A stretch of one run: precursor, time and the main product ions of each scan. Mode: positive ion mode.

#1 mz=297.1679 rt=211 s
mz I(rel)
105.0692 47
107.0479 100
108.0553 24
115.0566 24
133.0639 32
165.0694 35
178.0756 18
209.1027 15
211.0754 16
219.0787 40

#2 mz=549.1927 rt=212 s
mz I(rel)
117.0723 89
133.0973 79
146.0754 67
183.0806 74
258.0894 69
307.1492 100
365.1970 75
367.2039 97
461.2525 75
547.2370 67

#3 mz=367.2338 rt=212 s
mz I(rel)
108.0795 13
147.0814 12
167.0817 14
181.0494 20
185.1140 44
329.3062 13
331.1884 20
347.1797 27
349.1989 100
365.1966 36

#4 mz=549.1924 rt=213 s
mz I(rel)
137.0583 94
181.0514 80
263.1275 60
267.1554 62
281.1730 59
305.1411 56
307.1506 62
337.1759 53
351.1906 59
365.1921 100

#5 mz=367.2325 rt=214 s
mz I(rel)
156.1394 41
183.1503 71
185.1159 67
251.1258 88
275.1226 23
293.1390 26
309.1721 32
349.2019 100
350.1986 25
365.1955 80

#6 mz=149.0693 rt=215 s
mz I(rel)
82.9469 7
97.0119 6
104.9273 13
105.0324 100
106.0401 25
106.0711 16

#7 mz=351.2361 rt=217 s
mz I(rel)
105.0699 50
130.9562 49
235.0908 44
251.1214 62
293.1764 71
295.1472 45
333.2001 100
334.2022 48
349.1678 69
349.1913 54

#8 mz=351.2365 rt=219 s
mz I(rel)
106.0686 42
117.0707 37
121.0603 37
131.0856 46
235.0959 100
251.1241 39
333.1712 48
333.2006 83
349.1613 79
349.1999 98

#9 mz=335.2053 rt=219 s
mz I(rel)
106.0445 70
109.1039 72
123.0446 100
126.1048 70
141.0262 63
148.0735 63
185.1012 71
221.0772 98
230.1349 63
275.1699 73

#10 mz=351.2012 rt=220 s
mz I(rel)
169.1103 23
190.0579 30
233.0490 25
235.0947 100
277.1009 47
293.1809 26
333.1982 34
334.1591 31
349.1643 42
349.1969 57

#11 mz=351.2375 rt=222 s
mz I(rel)
117.0709 47
133.0972 41
138.0334 33
149.9329 38
161.0930 38
178.0755 33
212.1560 34
235.0956 84
277.1074 43
349.1963 100

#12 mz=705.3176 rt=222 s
mz I(rel)
117.0658 7
121.0980 7
137.0582 9
181.0495 100
182.0529 16
199.0575 10
305.1342 9
349.1941 7
351.2120 9
407.2092 11

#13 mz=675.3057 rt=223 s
mz I(rel)
125.0604 6
137.0609 9
151.0393 100
151.0730 4
152.0417 11
163.0725 4
169.0491 11
181.0498 34
313.0873 5
323.1455 5

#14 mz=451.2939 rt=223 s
mz I(rel)
147.0802 41
184.0675 42
251.1194 65
308.1466 43
393.2126 42
433.2371 42
433.2543 77
435.2722 43
449.2154 91
449.2454 100

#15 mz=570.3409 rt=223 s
mz I(rel)
124.9981 19
161.0977 20
184.0735 100
186.0748 17
187.0772 16
305.1349 17
323.1420 29
552.3279 17
567.3079 25
568.3240 17

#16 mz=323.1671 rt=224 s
mz I(rel)
100.9208 55
105.0688 80
155.0649 45
160.1201 48
163.1095 53
176.1066 55
305.1446 53
306.1911 71
306.2149 71
321.1673 100

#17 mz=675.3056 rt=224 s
mz I(rel)
137.0612 7
151.0391 100
152.0416 18
163.0755 7
169.0469 13
181.0504 10
323.1432 8
335.1845 7
351.2174 6
365.1884 7

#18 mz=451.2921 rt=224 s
mz I(rel)
167.0678 34
181.0867 33
191.1067 34
193.0745 34
249.1398 40
433.2220 41
433.2564 59
435.2670 100
449.2165 63
449.2556 76

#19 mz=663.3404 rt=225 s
mz I(rel)
121.0653 100
137.0625 48
163.0735 57
175.0734 31
175.1111 31
181.0483 73
283.1155 27
323.1415 44
335.1795 46
351.2111 34

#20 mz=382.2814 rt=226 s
mz I(rel)
109.0648 15
122.0597 31
128.0618 14
136.0758 16
179.1289 27
262.2109 14
290.2122 100
291.2188 34
308.2244 38
363.2142 14

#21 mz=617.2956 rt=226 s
mz I(rel)
105.0701 39
127.0557 38
167.0702 72
168.0741 38
181.0487 46
201.0552 42
235.0895 37
249.1526 36
335.0911 100
336.0961 39

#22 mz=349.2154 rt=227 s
mz I(rel)
105.0709 64
131.0504 60
133.0995 55
144.0561 100
165.0876 47
173.0576 50
192.0921 53
213.0055 48
249.1098 53
333.1652 69

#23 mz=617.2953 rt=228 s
mz I(rel)
107.0513 48
115.0521 48
131.0860 51
167.0701 100
179.0385 48
265.1072 50
335.0945 67
349.1996 62
384.1928 52
437.2162 69

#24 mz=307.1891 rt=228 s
mz I(rel)
46.9354 18
107.0500 65
115.0529 24
116.0611 24
131.0482 100
147.0740 24
159.0794 21
172.0453 19
173.0967 22
233.1556 20

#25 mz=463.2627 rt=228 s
mz I(rel)
107.0491 100
131.0481 50
147.0791 35
173.0595 98
173.0965 34
174.0628 34
185.0950 30
187.1124 37
197.0598 50
463.2627 55

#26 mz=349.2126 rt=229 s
mz I(rel)
109.0749 81
135.0822 80
155.0661 80
161.0577 75
181.1242 100
181.1858 72
204.1064 71
291.1554 94
331.1853 91
347.1782 97

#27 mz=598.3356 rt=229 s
mz I(rel)
125.0005 11
167.0685 19
168.0745 6
184.0729 100
185.0770 9
186.0786 7
189.1264 6
207.0629 6
595.3480 17
596.3508 12

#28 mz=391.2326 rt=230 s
mz I(rel)
137.0584 30
165.1284 30
205.1283 51
213.1097 47
243.1181 31
279.0960 41
333.1685 42
373.2000 56
389.1909 33
389.2479 100

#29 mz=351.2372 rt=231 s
mz I(rel)
105.0728 26
107.0845 29
123.0808 26
153.0956 40
164.0722 33
175.1092 24
193.1192 29
333.1991 67
349.1571 29
349.1976 100

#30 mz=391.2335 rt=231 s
mz I(rel)
128.0551 61
153.0568 52
158.0909 80
209.0815 56
217.0981 63
238.0935 90
277.1892 52
373.1986 100
389.1832 56
389.2468 90

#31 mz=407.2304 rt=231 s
mz I(rel)
105.0705 24
111.0426 17
156.0900 16
232.1333 18
241.1294 16
251.1232 100
293.1332 49
389.1950 34
405.1835 26
405.2303 20

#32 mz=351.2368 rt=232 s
mz I(rel)
134.0464 9
149.0965 12
153.0889 13
165.0828 14
249.1543 11
294.9765 9
333.2029 100
334.2076 22
349.1653 22
349.1989 50

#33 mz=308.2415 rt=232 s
mz I(rel)
122.0604 44
123.0661 20
136.0755 44
162.0893 9
179.1300 34
192.1392 36
193.1438 10
262.2158 29
290.2116 100
291.2138 24

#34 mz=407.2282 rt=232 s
mz I(rel)
92.0569 19
167.0699 18
234.0998 23
251.1248 100
252.1338 32
265.1349 38
293.1333 67
335.1848 18
389.1895 23
405.1855 19

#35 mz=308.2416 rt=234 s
mz I(rel)
94.0647 10
122.0603 87
123.0681 19
136.0754 53
164.1054 9
179.1301 30
192.1366 32
262.2140 30
290.2112 100
291.2138 10

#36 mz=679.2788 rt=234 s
mz I(rel)
125.0619 33
177.0949 34
205.0534 33
307.1469 39
335.1822 100
349.2020 48
350.2031 47
351.2155 94
367.2168 39
677.3522 47

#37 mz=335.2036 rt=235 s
mz I(rel)
95.0863 96
101.8578 55
109.0988 79
129.0696 100
133.0580 86
159.0975 52
183.0979 54
206.1167 57
296.1452 58
333.1237 58

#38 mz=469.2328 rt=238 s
mz I(rel)
121.1035 39
151.0722 56
161.0904 36
183.1022 40
189.0532 38
189.0888 34
223.0944 40
251.1254 37
285.1318 41
467.2578 100

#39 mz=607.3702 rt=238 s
mz I(rel)
145.0676 30
175.0789 36
209.1313 34
256.0964 38
307.1864 50
335.1829 100
336.1841 30
349.1564 30
394.2002 32
605.2971 50

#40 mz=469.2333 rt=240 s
mz I(rel)
153.0930 38
195.0942 32
209.1153 39
217.0813 37
293.1830 33
295.1452 42
297.1213 56
449.2461 61
466.2497 43
467.2675 100

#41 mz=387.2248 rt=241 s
mz I(rel)
131.0830 83
133.0261 80
163.0788 88
171.1049 70
178.0808 100
191.0775 88
194.0714 78
203.0852 71
222.0686 75
294.0958 92

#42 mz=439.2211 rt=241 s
mz I(rel)
121.1017 17
159.1127 15
171.1127 18
207.1355 15
209.0765 25
277.1352 17
293.1622 15
436.2349 19
437.2482 71
437.2870 100

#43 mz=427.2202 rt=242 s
mz I(rel)
105.0716 100
107.0821 50
109.0627 75
122.0359 50
123.0430 72
163.1158 62
209.0800 55
211.0935 65
215.1497 73
381.2164 51

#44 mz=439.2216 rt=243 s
mz I(rel)
141.0730 16
171.0762 14
195.0615 16
219.1025 13
239.1293 15
256.0549 15
436.2430 36
436.2581 20
437.2477 24
437.2845 100

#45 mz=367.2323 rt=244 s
mz I(rel)
56.8936 58
107.0854 100
117.0722 56
137.0911 87
143.0801 74
159.1152 86
185.1040 72
273.0563 62
349.2025 63
365.2206 76

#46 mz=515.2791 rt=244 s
mz I(rel)
125.0977 33
151.0736 28
159.0801 23
184.0816 32
193.0791 23
209.1184 21
251.1592 24
321.1226 20
453.2393 42
513.2404 100

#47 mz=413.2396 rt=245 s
mz I(rel)
103.0515 75
105.0672 69
125.0537 64
145.1001 76
149.0970 87
163.0733 100
163.1082 97
167.0742 83
289.1441 67
411.2034 77

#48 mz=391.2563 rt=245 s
mz I(rel)
136.0522 75
163.1095 65
167.0725 70
171.1011 100
214.1128 66
217.1395 72
227.1308 96
231.1201 68
245.1332 96
373.1942 64

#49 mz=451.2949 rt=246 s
mz I(rel)
251.1242 14
309.1650 12
335.1803 100
336.1855 18
349.1988 16
377.1897 21
393.2274 18
433.2547 42
434.2575 15
449.2506 56

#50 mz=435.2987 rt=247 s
mz I(rel)
149.0965 60
207.1346 40
227.1313 43
252.1270 40
335.1905 100
347.2251 46
391.2501 44
417.2250 43
417.2578 62
433.2219 75

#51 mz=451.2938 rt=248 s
mz I(rel)
235.0982 22
251.1253 24
291.1519 27
335.1820 100
336.1882 21
375.2087 21
377.1901 25
393.2210 21
433.2539 50
449.2457 63

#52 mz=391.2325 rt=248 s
mz I(rel)
109.0969 46
117.0701 45
135.0822 49
149.0196 45
149.0969 34
163.1083 41
207.1346 40
245.1480 45
373.2000 100
389.1926 37

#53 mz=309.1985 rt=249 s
mz I(rel)
105.0668 76
119.0827 41
143.8667 50
146.0732 41
147.0814 59
162.0974 58
190.0717 43
205.0589 47
205.1293 55
307.1864 100

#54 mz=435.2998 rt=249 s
mz I(rel)
133.1018 67
149.0594 65
159.1165 63
167.0692 89
181.0502 87
251.1231 73
291.1901 65
417.2287 69
417.2548 100
433.2469 89

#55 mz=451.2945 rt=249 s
mz I(rel)
251.1243 30
261.1702 22
291.1602 25
309.1667 25
335.1815 70
393.2247 20
395.2333 18
431.2098 17
433.2557 54
449.2495 100

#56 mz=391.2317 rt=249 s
mz I(rel)
119.0868 62
143.0842 58
145.1049 61
213.1262 90
234.2802 58
347.2282 82
374.2675 59
375.2150 80
389.1869 100
389.2243 70

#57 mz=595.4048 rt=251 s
mz I(rel)
111.0819 5
151.0403 4
167.0672 10
279.1589 5
309.1780 100
310.1804 35
361.1607 6
379.2202 6
453.2297 4
593.3383 11

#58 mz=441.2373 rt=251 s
mz I(rel)
119.0868 27
157.0868 31
197.0781 39
198.0828 27
211.0936 60
231.1253 27
245.1454 45
253.1014 48
261.1089 100
267.1175 57

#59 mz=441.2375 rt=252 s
mz I(rel)
153.0870 29
197.0766 37
211.0930 31
253.1074 47
261.1079 100
262.1121 40
267.1182 29
279.1372 33
313.1622 33
369.1506 34

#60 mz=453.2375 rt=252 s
mz I(rel)
209.0784 36
224.1172 11
251.1260 19
265.1063 16
265.1558 12
309.1612 17
433.2548 34
434.2616 13
435.2177 11
451.2675 100

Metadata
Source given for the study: LapTop
Acquired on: maXis
Study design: 47 runs from 96-well plate positions, measured on a maXis instrument.
Project: LapTop v2
Accession: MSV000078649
